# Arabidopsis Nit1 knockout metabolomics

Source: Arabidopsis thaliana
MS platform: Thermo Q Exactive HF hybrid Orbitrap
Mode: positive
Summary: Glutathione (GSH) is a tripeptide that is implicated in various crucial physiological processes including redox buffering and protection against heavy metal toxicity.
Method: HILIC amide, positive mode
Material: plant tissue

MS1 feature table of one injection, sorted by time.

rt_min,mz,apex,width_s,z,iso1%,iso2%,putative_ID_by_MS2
5.82,88.0758,4.1e6,3,-,-,-,
5.84,517.2035,1.3e7,3,1,25,5,
5.84,538.1324,5.1e6,3,1,26,7,
5.90,126.0663,5.0e6,2,1,6,-,C5H8N3O+
5.91,595.1663,1.4e7,3,1,28,7,
5.94,156.1133,6.3e6,17,1,8,-,C7H14N3O+
5.94,88.0758,4.4e6,4,-,-,-,
5.95,192.1418,4.6e7,2,1,10,4,
5.95,409.0900,7.8e6,2,1,20,8,C17H22KO9+
5.97,379.0430,1.7e7,3,1,16,7,
5.97,388.1606,1.4e7,3,1,18,3,C17H26NO9+
5.97,363.0690,5.6e6,2,1,15,-,
5.98,383.1275,4.2e6,2,-,-,-,C17H23N2O6S+
5.98,160.0758,3.8e7,2,1,15,-,C10H10NO+
5.98,319.1444,5.4e6,2,1,19,-,C20H19N2O2+
5.99,399.1224,4.0e7,3,1,20,3,C17H23N2O7S+
5.99,237.0694,2.2e7,3,1,11,4,C11H13N2O2S+
6.00,225.0759,2.5e7,2,-,-,-,Sinapic acid; C11H12O5 [M+H]+
6.00,289.1338,1.5e7,2,1,20,-,C19H17N2O+
6.00,150.0776,1.1e7,2,1,6,-,
6.01,130.0652,7.4e7,3,1,10,-,
6.01,369.1118,5.6e7,3,1,18,4,C16H21N2O6S+
6.01,259.1233,1.8e7,2,1,19,2,
6.01,466.0953,8.9e6,3,1,18,8,C16H24N3O9S2+
6.01,208.0624,8.1e6,3,1,1,5,
6.01,470.1450,4.4e6,4,1,24,5,
6.04,140.0898,2.4e8,1,1,7,-,
6.04,207.0647,2.3e8,6,1,12,1,C11H11O4+
6.04,341.0871,7.9e6,5,1,16,-,C15H17O9+
6.04,698.1934,5.4e6,5,1,33,8,
6.06,379.0430,4.0e7,6,1,16,6,
6.06,363.0690,1.1e7,4,1,19,2,
6.06,703.1487,5.7e6,4,1,40,9,C30H32NaO18+
6.11,116.0820,5.1e6,3,1,5,-,C4H10N3O+
6.13,173.1399,1.4e7,2,1,7,-,Acetylagmatine; C7H16N4O [M+H]+
6.13,60.0559,6.2e6,1,-,-,-,
6.13,88.0758,4.1e6,5,-,-,-,
6.14,60.0559,3.5e7,2,1,2,-,
6.15,60.0559,4.8e7,2,1,2,-,
6.16,76.0758,4.3e6,1,-,-,-,
6.17,60.0559,5.1e7,2,1,2,-,
6.17,88.0758,4.2e6,3,-,-,-,
6.19,76.0758,3.6e7,3,1,3,-,
6.20,100.0758,8.9e6,77,-,-,-,
6.24,234.0199,4.9e6,3,1,6,7,
6.24,277.0687,4.5e6,3,1,10,6,
6.25,196.0641,4.3e6,4,1,7,4,
6.26,178.1262,4.5e6,2,1,8,4,
6.30,146.0635,4.1e6,3,-,-,-,C6H12NOS+
6.32,330.1186,2.9e7,3,1,15,2,
6.32,168.0656,4.2e6,3,1,8,-,
6.35,487.1927,1.0e7,2,1,23,4,C21H31N2O11+
6.35,508.1220,7.1e6,2,1,21,8,C21H27KNO11+
6.38,374.2024,6.3e6,2,1,16,2,
6.41,324.0937,4.4e6,11,-,-,-,C12H22NO5S2+
6.43,76.0758,7.5e6,3,1,3,-,
6.49,146.1653,9.5e6,14,1,8,-,spermidine; C7H19N3 [M+H]+
6.50,254.1613,2.6e7,3,1,12,1,
6.52,358.2075,9.8e6,3,1,15,3,
6.52,335.1315,7.8e6,2,1,15,2,
6.52,351.1056,4.7e6,2,1,13,6,
6.54,203.2233,1.0e7,5,1,10,-,
6.54,88.0758,4.8e6,23,-,-,-,
6.57,164.0740,6.8e6,3,1,6,4,
6.58,414.1617,1.2e8,3,1,19,7,
6.58,252.1088,7.0e7,3,1,10,9,
6.58,494.1186,5.6e6,3,1,21,11,
6.59,511.1452,8.9e6,3,1,17,11,
6.59,539.1766,7.0e6,2,1,22,13,
6.59,202.1262,4.4e6,7,1,10,5,9-methanesulfinylnonanenitrile; C10H19NOS [M+H]+
6.61,443.2981,5.0e6,2,1,20,-,C20H39N6O5+
6.63,207.0654,1.3e7,4,1,11,1,C11H11O4+
6.63,524.1769,5.3e6,3,1,28,6,
6.64,358.1500,4.4e6,2,1,18,-,C16H24NO8+
6.65,178.0898,1.2e7,2,1,6,5,C7H16NO2S+
6.65,194.0848,8.8e6,2,1,6,4,
6.65,386.1450,5.5e6,5,1,17,2,C17H24NO9+
6.65,386.1812,4.8e6,2,1,18,3,
6.66,210.0797,9.9e6,3,1,7,5,C7H15NO4S [M+H]+
6.66,255.1375,7.6e6,2,1,9,4,
6.70,88.0758,5.6e6,12,1,5,-,
6.70,146.0635,4.3e6,8,-,-,-,C6H12NOS+
6.71,143.0816,9.9e7,3,1,7,-,C6H11N2O2+
6.72,74.0965,4.5e6,6,-,-,-,
6.73,203.2232,4.1e7,7,1,10,1,
6.73,146.1653,1.1e7,12,1,9,-,spermidine; C7H19N3 [M+H]+
6.74,131.1180,1.1e7,2,1,7,-,C6H14N2O [M+H]+
6.77,122.9246,3.1e7,2,-,-,-,
6.77,166.0864,2.8e7,3,1,10,-,C9H12NO2+
6.77,120.0809,7.3e6,2,1,9,-,C8H10N+
6.83,252.0458,1.2e7,7,1,10,8,
6.86,122.9246,1.4e8,6,1,1,16,
6.86,290.8475,5.5e7,5,1,4,29,
6.86,206.8861,4.3e7,5,1,2,22,
6.86,374.8090,7.9e6,4,1,4,34,
6.86,458.7704,7.6e6,4,1,6,43,
6.86,542.7320,4.6e6,5,1,7,50,
6.87,260.1874,7.4e6,2,1,13,-,C14H22N5+
6.90,132.1020,6.0e6,3,1,7,-,
6.91,88.0758,4.7e6,2,-,-,-,
6.91,74.0965,4.5e6,4,-,-,-,
6.95,229.0662,5.6e6,2,1,9,7,
6.96,155.1544,8.0e6,2,1,10,-,C9H19N2+
7.02,118.0863,7.5e7,3,1,0,-,
7.02,207.1421,2.6e7,3,1,9,1,
7.02,100.0758,6.9e6,44,-,-,-,
7.02,156.0422,5.9e6,3,1,5,7,
7.02,74.0965,5.8e6,4,-,-,-,
7.02,127.1428,3.1e8,3,1,5,-,
7.02,165.0988,2.6e7,3,1,5,7,
7.07,132.1020,1.4e7,2,1,7,1,
7.10,88.0758,5.6e6,18,-,-,-,
7.12,62.0603,1.5e7,1,1,3,-,
7.15,129.1215,4.6e6,3,1,6,-,
7.16,74.0965,5.0e6,7,-,-,-,
7.25,88.0758,5.2e6,5,-,-,-,
7.26,138.0551,5.3e6,1,1,15,-,C7H8NO2+
7.27,138.0551,1.1e7,2,1,7,-,C7H8NO2+
7.27,146.1653,5.3e6,13,-,-,-,spermidine; C7H19N3 [M+H]+
7.29,72.0809,4.2e6,2,1,6,-,
7.30,136.0792,8.1e7,3,1,0,5,C5H14NOS+
7.30,119.0527,8.6e6,3,1,5,5,C5H11OS+
7.30,150.0585,6.2e6,3,1,5,5,Methionine; C5H11NO2S [M+H]+
7.30,137.0825,4.4e6,3,1,3,5,
7.31,74.0965,5.1e6,14,-,-,-,
7.38,159.0766,6.7e6,3,-,-,-,
7.38,88.0758,5.4e6,10,-,-,-,
7.41,122.0635,6.2e6,2,1,4,4,C4H12NOS+
7.42,118.0864,6.6e6,12,-,-,-,
7.43,312.1306,6.6e6,2,1,12,-,C12H18N5O5+
7.45,203.0528,1.4e7,7,1,6,1,
7.45,219.0268,6.3e6,10,-,-,-,
7.45,146.0636,6.1e6,36,-,-,-,C6H12NOS+
7.50,291.1054,5.9e6,3,1,10,1,
7.50,146.0636,5.7e6,5,-,-,-,C6H12NOS+
7.50,118.0864,5.5e6,2,-,-,-,
7.50,88.0758,5.1e6,3,-,-,-,
7.51,146.0925,2.2e7,1,1,6,1,4-guanidinobutanoic acid; C5H11N3O2 [M+H]+
7.52,146.0925,2.7e7,2,1,5,-,4-guanidinobutanoic acid; C5H11N3O2 [M+H]+
7.53,372.1150,5.0e6,3,1,15,8,C13H26NO7S2+
7.53,210.0620,5.0e6,3,1,6,9,
7.54,302.1351,1.7e7,3,1,12,2,C12H20N3O6+
7.55,132.1133,1.7e7,2,1,6,-,
7.55,115.0868,6.0e6,3,1,6,-,
7.58,118.0863,1.6e7,6,-,-,-,
7.61,74.0965,5.5e6,7,-,-,-,
7.61,187.1134,4.5e6,3,1,7,-,
7.62,196.0463,2.2e7,6,1,6,9,C6H14NO2S2+
7.62,460.0380,1.1e7,5,1,14,13,
7.62,155.1741,1.8e8,6,1,6,-,
7.62,482.0200,2.1e7,5,1,15,13,
7.62,358.0992,1.8e7,6,1,14,-,
7.62,438.0561,1.1e7,6,1,15,12,Glucoraphanin; C12H23NO10S3 [M+H]+
7.62,455.0826,9.7e6,6,1,15,13,Glucoraphanin; C12H23NO10S3 [M+NH4]+
7.62,380.0812,5.1e6,5,1,16,8,C12H23NNaO7S2+
7.63,70.0653,4.6e6,3,1,6,-,
7.63,104.0707,7.3e6,2,1,5,-,C4H10NO2+
7.64,165.1315,9.3e7,6,1,7,-,
7.64,117.0740,8.9e6,6,1,2,-,
7.65,324.0937,1.6e8,6,1,13,8,C12H22NO5S2+
7.65,116.0707,1.5e8,6,1,0,-,
7.65,321.1159,4.4e7,3,1,12,2,
7.65,203.0528,8.6e6,5,1,7,-,
7.66,153.1585,2.4e8,3,1,6,1,
7.66,118.0863,9.1e6,2,1,10,-,
7.66,152.1523,7.4e6,3,-,-,-,
7.68,233.0634,3.6e7,4,1,7,1,
7.68,277.0897,3.2e7,3,1,10,2,
7.70,217.0896,1.3e7,2,1,8,-,
7.70,261.1160,7.2e6,3,1,10,-,
7.70,74.0965,6.2e6,5,-,-,-,
7.70,88.0758,6.2e6,9,-,-,-,
7.70,293.0636,4.9e6,3,1,9,6,
7.70,249.0374,4.2e6,3,1,9,7,
7.71,146.0635,2.2e7,32,-,-,-,C6H12NOS+
7.74,134.0813,4.7e6,3,1,6,-,C5H12NO3+
7.77,310.0781,5.1e7,3,1,12,8,
7.79,122.0813,4.7e6,2,1,4,-,
7.82,74.0965,4.5e6,3,-,-,-,
7.83,270.0975,7.1e7,2,1,13,2,C12H16NO6+
7.83,124.0395,1.2e7,3,1,6,-,
7.83,134.0813,4.8e6,3,-,-,-,C5H12NO3+
7.85,256.0818,1.1e7,3,1,11,1,
7.89,74.0965,4.9e6,7,-,-,-,
7.90,88.0758,5.3e6,6,-,-,-,
7.93,135.0956,8.1e7,1,1,12,-,
7.93,90.0551,9.4e6,1,-,-,-,
7.95,269.1841,6.2e6,2,1,6,-,
7.96,135.0956,2.4e8,2,1,4,-,
7.96,132.0656,1.5e7,1,1,10,-,
7.97,90.0551,1.6e8,2,1,3,-,
7.97,93.0739,3.4e7,3,1,3,-,
7.97,217.1298,1.4e7,2,1,9,-,
7.97,91.0583,5.3e6,3,1,13,-,
8.04,161.0922,1.1e7,3,1,6,-,
8.06,307.1002,4.9e7,3,1,11,2,
8.06,323.0742,1.5e7,3,1,11,5,
8.06,413.0550,1.0e7,2,1,15,8,
8.06,88.0758,5.6e6,5,-,-,-,
8.06,74.0965,4.5e6,2,-,-,-,
